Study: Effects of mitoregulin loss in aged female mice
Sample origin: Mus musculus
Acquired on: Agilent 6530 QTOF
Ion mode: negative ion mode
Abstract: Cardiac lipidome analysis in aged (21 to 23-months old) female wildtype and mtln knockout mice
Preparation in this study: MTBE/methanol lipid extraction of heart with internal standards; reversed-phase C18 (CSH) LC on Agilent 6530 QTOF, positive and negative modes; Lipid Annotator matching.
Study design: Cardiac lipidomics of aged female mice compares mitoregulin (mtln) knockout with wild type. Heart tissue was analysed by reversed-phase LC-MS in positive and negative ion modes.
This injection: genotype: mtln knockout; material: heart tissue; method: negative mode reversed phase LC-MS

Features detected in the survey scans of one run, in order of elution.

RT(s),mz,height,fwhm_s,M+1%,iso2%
298,815.5,3.0e2,7,-,-
300,415.3,4.4e2,6,-,-
303,404.3,4.0e2,4,-,-
304,578.1,3.9e2,4,-,-
304,792.5,3.2e2,3,-,-
305,940.4,3.5e2,4,-,-
310,870.7,4.0e2,3,-,-
310,473.3,3.0e2,4,-,-
311,474.4,5.2e2,4,-,-
311,242.2,4.6e2,6,-,-
312,163.0,4.7e2,4,-,-
312,265.1,3.1e2,4,-,-
312,663.2,4.1e2,7,-,-
312,628.5,3.8e2,5,-,-
312,615.5,2.9e2,3,-,-
313,521.3,3.4e2,4,-,-
315,100.9,4.9e2,11,-,-
315,309.3,3.7e2,3,-,-
317,710.4,4.0e2,4,-,-
320,870.5,3.1e2,5,-,-
322,429.3,4.3e2,4,-,-
323,557.2,3.3e2,3,-,-
324,951.6,4.9e2,4,-,-
324,743.5,3.5e2,4,-,-
326,255.2,3.3e2,11,-,-
327,866.6,4.4e2,7,-,-
329,609.5,4.1e2,4,-,-
330,843.5,4.1e2,9,-,-
330,318.7,2.6e2,16,-,-
331,820.5,4.2e2,6,-,-
332,677.4,2.9e2,3,-,-
335,846.5,4.1e2,9,-,-
336,663.2,3.7e2,6,-,-
337,894.6,4.1e2,23,-,-
344,795.5,4.5e2,8,-,-
344,501.2,2.8e2,5,-,-
345,817.5,5.1e2,5,-,-
346,652.5,4.6e2,4,-,-
347,808.5,5.3e2,6,59,-
347,857.5,3.1e2,4,-,-
347,183.0,2.8e2,6,-,-
348,866.6,3.8e2,4,-,-
350,449.3,3.9e2,26,-,-
353,743.5,3.4e2,11,-,-
353,492.4,2.9e2,8,-,-
354,798.5,4.4e2,8,-,-
354,723.4,2.8e2,4,-,-
357,588.5,4.7e2,9,-,-
357,899.6,3.3e2,4,-,-
358,409.3,3.9e2,17,-,-
359,971.6,4.3e2,3,-,-
359,875.6,2.4e2,3,-,-
360,446.4,3.6e2,5,-,-
361,705.4,3.1e2,8,-,-
363,749.5,3.2e2,4,-,-
364,907.5,2.6e2,4,-,-
365,804.5,3.3e2,4,-,-
366,916.5,3.0e2,6,-,-
367,661.3,4.5e2,4,-,-
367,811.5,3.8e2,3,-,-
367,860.5,3.7e2,4,-,-
367,1205.7,3.3e2,4,-,-
368,1243.7,3.6e2,4,-,-
369,492.4,3.6e2,10,-,-
374,1135.7,3.6e2,4,-,-
374,814.5,3.2e2,4,-,-
374,864.5,2.8e2,6,-,-
376,543.4,3.4e2,3,-,-
376,1590.0,4.8e2,4,76,-
376,804.5,3.7e2,4,-,-
377,821.5,5.0e2,14,-,-
377,797.5,4.6e2,6,-,-
379,816.5,4.4e2,5,-,-
380,719.5,5.2e2,9,-,-
381,765.6,3.2e2,4,-,-
381,878.6,3.8e2,3,-,-
381,643.3,2.7e2,5,-,-
383,832.5,5.2e2,6,-,-
383,1104.8,4.9e2,5,73,-
383,449.3,3.0e2,4,-,-
384,525.5,5.3e2,6,-,-
384,764.5,3.8e2,9,-,-
384,239.1,3.5e2,4,-,-
384,492.4,3.3e2,10,-,-
387,1566.0,3.0e2,3,101,-
389,583.3,4.4e2,12,-,-
391,778.6,4.0e2,3,-,-
392,791.5,3.7e2,10,-,-
394,996.7,3.6e2,4,-,-
394,894.6,5.0e2,7,-,-
394,1608.1,3.8e2,4,85,-
396,871.5,5.0e2,5,-,-
397,832.5,3.8e2,10,-,-
397,713.5,3.3e2,5,-,-
397,725.5,3.3e2,4,-,-
400,926.6,3.4e2,3,-,-
401,866.6,5.2e2,5,-,-
403,902.6,3.1e2,4,-,-
403,1547.1,3.2e2,4,-,-
406,924.6,5.2e2,11,58,-
